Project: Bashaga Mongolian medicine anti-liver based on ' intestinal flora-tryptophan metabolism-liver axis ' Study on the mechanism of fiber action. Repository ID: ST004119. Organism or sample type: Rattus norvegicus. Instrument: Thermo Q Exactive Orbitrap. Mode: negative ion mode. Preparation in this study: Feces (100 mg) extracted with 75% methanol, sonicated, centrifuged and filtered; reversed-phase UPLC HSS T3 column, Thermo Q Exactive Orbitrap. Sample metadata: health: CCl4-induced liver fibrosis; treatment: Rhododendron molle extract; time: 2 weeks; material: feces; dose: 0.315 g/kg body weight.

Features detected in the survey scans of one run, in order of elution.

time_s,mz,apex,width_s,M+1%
296,383.244,7.6e4,20,-
296,617.241,7.3e4,20,-
296,515.321,7.3e4,17,-
298,633.364,5.6e5,13,39
298,349.238,4.9e5,9,-
298,413.200,3.6e5,9,-
298,337.202,2.5e5,11,-
298,470.275,1.9e5,13,-
298,393.228,1.6e5,54,-
298,467.211,1.6e5,28,-
298,567.224,1.0e5,17,-
298,507.204,1.0e5,13,-
298,727.239,1.0e5,9,-
298,297.170,9.1e4,24,-
298,468.260,8.1e4,15,-
298,339.217,7.2e4,13,-
298,633.292,7.0e4,13,-
298,335.186,6.6e4,20,-
298,352.221,5.6e4,13,-
298,522.314,5.5e4,13,-
300,429.264,5.2e5,7,-
300,523.273,4.0e5,13,36
300,566.333,3.7e5,9,-
300,611.344,2.6e5,26,34
300,492.258,2.1e5,13,-
300,224.826,1.9e5,20,-
300,612.315,1.7e5,20,-
300,433.295,1.5e5,13,-
300,222.829,1.5e5,37,-
300,159.878,1.2e5,45,-
300,240.902,1.1e5,35,-
300,255.822,1.0e5,20,-
300,149.912,1.0e5,35,-
300,257.819,7.3e4,20,-
300,355.249,5.7e4,13,-
302,243.899,5.2e5,28,-
302,285.207,3.5e5,9,-
302,323.153,3.0e5,11,-
302,245.894,2.5e5,24,-
302,213.916,1.4e5,39,-
302,225.926,1.3e5,48,-
302,331.156,1.2e5,22,-
302,303.109,1.2e5,35,-
302,209.948,1.1e5,17,-
302,208.936,8.7e4,35,-
302,193.910,6.2e4,22,-
304,420.229,5.8e5,9,-
304,471.276,5.1e5,15,31
304,307.119,1.5e5,30,-
304,309.127,1.4e5,24,-
304,661.489,8.1e4,17,-
304,454.265,6.8e4,30,-
304,491.264,4.6e4,9,-
304,585.273,4.1e4,17,-
307,431.243,3.4e5,13,36
307,537.379,2.1e5,9,-
307,225.055,1.5e5,11,-
307,638.330,1.5e5,39,-
307,376.216,1.4e5,13,-
307,498.250,9.9e4,11,-
307,494.356,9.9e4,33,-
307,213.882,6.1e4,15,-
309,471.242,5.9e5,13,24
309,449.185,3.8e5,11,-
309,385.205,2.4e5,17,-
309,327.181,2.4e5,9,-
309,498.352,2.1e5,15,-
309,484.255,1.9e5,9,-
309,431.184,1.8e5,9,-
309,938.718,1.6e5,6,-
309,588.314,1.4e5,9,-
309,279.796,1.2e5,37,-
309,514.338,1.1e5,17,-
309,636.245,1.0e5,13,-
309,323.124,7.5e4,19,-
309,683.246,6.9e4,13,-
309,362.875,6.5e4,17,-
309,178.833,5.5e4,13,-
311,124.890,3.7e5,43,-
311,395.153,2.0e5,9,-
311,619.256,1.8e5,13,-
311,188.894,1.2e5,43,-
311,227.128,1.1e5,9,-
311,193.815,8.7e4,22,-
313,170.883,3.4e5,45,-
313,549.219,2.7e5,9,-
313,321.207,1.8e5,11,-
313,507.278,1.7e5,24,-
313,241.144,1.4e5,22,-
313,103.919,1.4e5,37,-
313,315.109,1.3e5,19,-
313,139.872,1.3e5,48,-
313,542.317,1.2e5,9,-
313,315.127,1.2e5,22,-
313,455.241,1.2e5,9,-
313,881.613,9.9e4,9,-
313,397.202,8.5e4,11,-
313,120.897,8.5e4,30,-
313,357.264,7.9e4,11,-
313,129.974,5.4e4,17,-
315,495.296,4.1e5,11,37
315,591.318,4.1e5,11,43
315,596.323,2.7e5,9,-
315,483.205,1.9e5,9,-
315,469.226,1.8e5,19,-
315,201.801,1.8e5,60,-
315,235.926,1.0e5,43,-
315,207.930,9.6e4,19,-
315,572.284,9.1e4,11,-
315,447.239,3.7e4,17,-
317,357.174,4.4e5,13,24
317,640.234,3.2e5,8,44
317,583.290,3.2e5,11,-
317,667.252,3.1e5,8,-
317,251.092,2.9e5,11,-
317,777.312,2.8e5,9,-
317,243.160,2.8e5,8,-
317,656.329,2.4e5,13,-
317,633.272,2.3e5,8,-
317,255.160,2.2e5,17,-
317,600.279,2.1e5,6,-
317,387.044,2.1e5,6,-
317,613.215,2.1e5,8,-
317,563.267,2.0e5,19,-
317,383.223,1.7e5,11,-
317,651.410,1.5e5,8,-
317,895.633,1.4e5,11,-
317,439.252,1.4e5,6,-
317,337.238,1.1e5,9,-
317,149.993,1.1e5,54,-
317,239.903,1.0e5,35,-
317,568.349,7.9e4,13,-
317,559.257,7.5e4,13,-
317,215.880,7.3e4,30,-
319,498.289,5.8e5,11,-
319,954.714,5.8e5,11,61
319,207.102,5.6e5,11,-
319,533.348,4.4e5,19,39
319,317.066,3.9e5,11,-
319,971.704,3.0e5,8,83
319,586.299,2.2e5,17,44
319,526.303,1.7e5,15,-
319,285.126,1.6e5,11,-
319,570.314,1.4e5,19,-
319,586.322,8.6e4,21,-
319,525.379,6.0e4,15,-
322,180.918,9.5e4,19,-
322,549.343,6.5e4,24,-
324,457.296,6.3e5,30,37
324,490.352,3.4e5,17,35
324,373.169,1.7e5,15,-
324,650.261,9.9e4,15,-
324,570.365,9.3e4,24,-
324,481.226,6.5e4,11,-
324,188.861,5.5e4,32,-
326,553.245,3.9e5,15,-
326,349.202,3.9e5,11,-
326,446.299,2.2e5,21,-
326,383.207,1.4e5,9,-
326,443.257,1.3e5,6,-
326,528.318,1.2e5,15,-
326,483.296,1.0e5,9,-
326,146.960,1.0e5,56,-
326,431.280,9.8e4,15,-
326,401.087,9.5e4,28,-
326,393.264,8.8e4,11,-
326,507.368,6.8e4,15,-
326,356.047,6.4e4,13,-
326,521.294,6.1e4,11,-
328,391.155,6.3e5,9,-
328,391.179,6.2e5,11,26
328,438.239,3.4e5,11,-
328,554.204,3.2e5,25,-
328,433.295,2.9e5,11,-
328,351.184,2.8e5,9,-
328,547.273,2.7e5,9,-
328,409.205,2.3e5,9,-
328,477.358,2.3e5,17,-
328,423.206,2.3e5,13,-
328,308.119,2.2e5,25,-
328,468.260,2.2e5,11,-
328,224.908,1.9e5,39,-
328,331.249,1.9e5,9,-
328,470.276,1.9e5,15,-
328,496.336,1.9e5,19,-
328,102.947,1.8e5,38,-
328,433.223,1.7e5,9,-
328,543.299,1.6e5,34,-
328,379.249,1.4e5,32,-
328,259.191,1.3e5,9,-
328,207.918,1.3e5,60,-
328,163.928,1.1e5,24,-
328,197.889,1.1e5,11,-
328,383.243,1.1e5,11,-
328,518.320,1.0e5,9,-
328,556.205,9.2e4,9,-
328,547.326,9.2e4,13,-
328,441.286,8.9e4,28,-
328,552.202,8.7e4,9,-
328,582.213,8.1e4,9,-
328,653.427,7.3e4,11,-
330,659.318,5.0e5,6,-
330,174.955,4.8e5,71,-
330,580.197,3.6e5,25,40
330,520.333,2.9e5,25,-
330,554.123,2.7e5,17,-
330,552.126,2.7e5,11,-
330,572.343,2.3e5,42,-
330,191.945,2.2e5,13,-
330,480.271,2.2e5,6,-
330,548.284,1.8e5,9,-
330,544.177,1.8e5,11,-
330,483.332,1.7e5,13,-
330,478.312,1.2e5,11,-
330,510.353,1.1e5,17,-
330,512.326,9.4e4,11,-
332,419.243,3.1e5,15,-
332,476.262,3.1e5,21,-
332,325.201,1.7e5,19,-
332,391.213,1.4e5,25,-
332,568.349,9.9e4,17,-
334,280.124,4.9e5,59,-
334,594.306,3.6e5,8,-
334,378.203,3.6e5,21,-
334,397.169,3.5e5,10,-
334,483.274,3.4e5,19,-
334,577.365,3.4e5,6,-
334,423.275,3.4e5,17,-
334,578.219,3.3e5,19,-
334,487.271,3.3e5,10,-
334,527.304,3.3e5,25,-
334,555.353,3.1e5,17,-
334,557.368,3.1e5,13,-
334,557.314,3.1e5,30,-
334,511.309,3.0e5,21,-
334,478.293,2.4e5,25,-
334,339.199,1.9e5,17,-
334,509.257,1.7e5,27,-
334,924.500,1.7e5,13,-
334,797.556,1.7e5,19,-
334,231.931,1.7e5,19,-
334,605.202,1.6e5,25,-
334,480.304,1.3e5,21,-
334,407.244,1.2e5,21,-
336,719.412,6.3e5,10,-
336,525.289,6.1e5,19,-
336,491.338,6.1e5,53,28
336,511.326,6.0e5,10,-
336,513.288,6.0e5,19,21
336,160.024,5.8e5,10,-
336,507.332,5.7e5,19,-
336,517.316,5.1e5,21,-
336,539.358,5.1e5,8,-
336,867.529,5.1e5,8,34
336,843.633,5.0e5,8,-
336,521.241,5.0e5,13,-
336,509.311,4.9e5,10,-
336,437.044,4.8e5,10,-
336,569.313,4.7e5,43,-
336,475.247,4.3e5,8,-
336,585.400,4.2e5,8,-
336,489.285,3.8e5,8,-
336,535.364,3.6e5,8,-
336,455.280,3.4e5,13,-
336,495.369,3.4e5,12,-
336,521.311,3.3e5,13,-
336,421.189,3.1e5,10,-
336,103.332,2.2e5,10,-
336,103.334,2.2e5,10,-
336,391.078,2.1e5,8,-
336,477.285,2.0e5,23,-
336,109.323,1.7e5,8,-
336,439.271,1.5e5,15,-
339,531.295,5.9e5,8,-
339,505.353,5.8e5,17,46
339,479.337,5.6e5,10,41
339,535.220,5.4e5,10,-
339,527.267,5.0e5,15,-
339,509.348,4.7e5,75,-
339,951.488,4.7e5,10,-
339,511.272,4.6e5,15,-
339,401.200,4.6e5,8,-
339,449.291,4.5e5,23,-
339,841.617,4.4e5,17,73
339,527.187,4.2e5,19,-
339,417.195,4.0e5,12,-
339,881.506,3.6e5,13,-
339,873.546,3.5e5,8,-
339,626.330,3.3e5,10,-
339,529.283,3.3e5,14,-
339,112.984,3.0e5,23,-
339,443.280,3.0e5,23,-
339,538.353,3.0e5,6,-
339,513.342,3.0e5,8,-
339,467.301,2.8e5,17,-
339,541.282,2.7e5,15,-
339,655.442,2.4e5,23,-
339,587.325,2.2e5,25,-
339,567.262,2.1e5,19,-
339,511.363,1.4e5,45,-
339,187.941,1.3e5,13,-
339,573.309,1.2e5,13,-
341,535.273,6.0e5,13,30
341,381.172,5.7e5,19,-
341,135.970,5.4e5,38,-
341,470.276,2.0e5,6,-
341,439.181,1.8e5,23,-
341,549.288,1.7e5,23,-
343,659.318,4.7e5,8,-
343,423.323,3.5e5,6,-
343,541.211,1.1e5,27,-
345,593.129,5.7e5,6,-
345,695.273,2.5e5,8,-
345,649.267,2.5e5,8,-
345,987.642,2.1e5,8,-
345,535.237,2.0e5,6,-
345,657.457,1.5e5,25,-
345,259.181,1.4e5,8,-
345,656.329,1.3e5,11,-
347,403.248,4.7e5,11,42
347,591.318,2.7e5,25,-
347,459.179,2.5e5,8,-
347,702.308,2.2e5,8,-
347,731.495,2.1e5,11,-
347,624.202,2.0e5,11,-
347,571.329,1.8e5,8,-
347,471.242,1.6e5,6,-
347,355.249,1.3e5,13,-
347,512.324,1.2e5,15,-
347,586.402,1.2e5,13,-
347,193.086,1.1e5,23,-
347,518.319,9.7e4,34,-
349,491.210,5.1e5,11,-
349,534.192,2.6e5,9,-
349,558.364,2.3e5,15,-
349,403.285,1.5e5,13,-
349,651.222,1.4e5,13,-
349,505.077,1.4e5,9,-
349,406.268,1.4e5,21,-
349,309.207,1.3e5,17,-
349,507.368,1.1e5,11,-
351,349.215,5.8e5,8,-
351,523.309,4.3e5,25,36
351,615.353,3.8e5,15,34
351,419.291,2.7e5,8,-
351,462.319,2.6e5,15,-
351,407.210,2.4e5,13,-
351,511.386,2.3e5,11,-
351,680.363,2.1e5,8,-
351,487.173,1.4e5,11,-
351,552.127,1.4e5,13,-
351,349.238,1.1e5,8,-
351,537.253,9.5e4,11,-
351,382.175,9.4e4,15,-
351,496.372,7.3e4,13,-
351,417.264,7.3e4,13,-
353,307.191,4.8e5,6,-
353,891.596,3.5e5,11,51
353,562.301,2.6e5,13,-
353,652.198,2.5e5,11,-
353,679.215,2.3e5,8,-
353,645.235,2.2e5,8,-
353,494.396,1.7e5,8,-
353,451.215,1.6e5,8,-
353,377.233,1.6e5,15,-
353,401.281,1.3e5,8,-
353,216.012,8.8e4,78,-
353,881.482,6.5e4,17,-
353,557.350,6.2e4,8,-
355,221.154,6.4e5,8,-
355,489.359,5.0e5,13,31
355,474.247,4.3e5,15,-
355,365.233,4.0e5,8,-
355,569.179,3.5e5,13,25
355,427.243,2.7e5,6,-
355,483.311,2.4e5,11,-
355,542.161,2.3e5,13,-
355,475.344,2.3e5,17,-
355,861.587,1.9e5,8,60
355,550.111,1.8e5,15,-
355,477.358,1.6e5,19,-
355,570.327,1.4e5,13,-
355,578.182,1.4e5,11,-
355,335.223,1.3e5,13,-
355,280.626,1.1e5,34,-
355,441.285,1.1e5,21,-
355,576.202,9.3e4,15,-
355,353.233,8.4e4,19,-
355,551.359,8.4e4,40,-
355,251.201,7.7e4,8,-
355,285.207,7.7e4,26,-
355,509.293,3.9e4,15,-
357,554.348,6.0e5,6,33
357,463.343,5.7e5,26,26
357,875.603,4.9e5,8,80
357,513.342,3.4e5,17,29
357,471.242,3.2e5,11,21
357,531.332,1.9e5,8,-
357,552.189,1.9e5,13,30
357,511.273,1.7e5,26,-
